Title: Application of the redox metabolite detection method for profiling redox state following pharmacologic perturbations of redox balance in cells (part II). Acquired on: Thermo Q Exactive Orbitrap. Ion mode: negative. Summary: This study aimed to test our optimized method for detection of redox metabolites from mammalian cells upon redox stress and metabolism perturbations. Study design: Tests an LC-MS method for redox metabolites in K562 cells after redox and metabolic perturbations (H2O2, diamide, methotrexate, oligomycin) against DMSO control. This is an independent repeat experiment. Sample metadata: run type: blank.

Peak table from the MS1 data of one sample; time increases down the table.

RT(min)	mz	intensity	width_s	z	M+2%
4.43	505.209	1.4e4	33	-	-
4.43	228.160	1.4e4	4	-	-
4.46	341.197	2.7e4	8	-	-
4.46	109.041	2.5e4	63	-	-
4.46	79.957	2.1e4	26	-	-
4.46	431.031	2.0e4	13	-	-
4.46	213.113	2.0e4	11	-	-
4.46	379.882	1.8e4	31	-	-
4.46	180.067	1.7e4	9	-	-
4.46	423.234	1.4e4	57	-	-
4.46	251.149	1.4e4	7	-	-
4.46	429.323	1.3e4	22	-	-
4.50	125.024	2.4e4	46	-	-
4.50	264.909	2.3e4	7	-	-
4.50	125.061	2.3e4	20	-	-
4.50	127.004	1.6e4	9	-	-
4.50	243.160	1.5e4	15	-	-
4.50	466.988	1.5e4	11	-	-
4.50	327.218	1.5e4	11	-	-
4.50	314.886	1.4e4	11	-	-
4.50	490.302	1.3e4	22	-	-
4.52	229.145	1.6e4	13	-	-
4.53	272.883	2.0e4	14	-	-
4.53	123.009	1.7e4	28	-	-
4.53	319.900	1.6e4	28	-	-
4.53	321.002	1.4e4	12	-	-
4.53	254.919	1.4e4	7	-	-
4.53	231.073	1.3e4	4	-	-
4.53	261.133	1.3e4	17	-	-
4.53	241.181	1.3e4	17	-	-
4.53	219.114	1.3e4	9	-	-
4.57	114.020	2.6e4	46	-	-
4.57	82.030	2.5e4	39	-	-
4.57	164.035	2.3e4	9	-	-
4.57	105.056	2.3e4	42	-	-
4.57	158.944	2.2e4	22	-	-
4.57	177.129	2.1e4	22	-	-
4.57	86.025	2.1e4	37	-	-
4.57	140.072	2.0e4	17	-	-
4.57	158.072	2.0e4	22	-	-
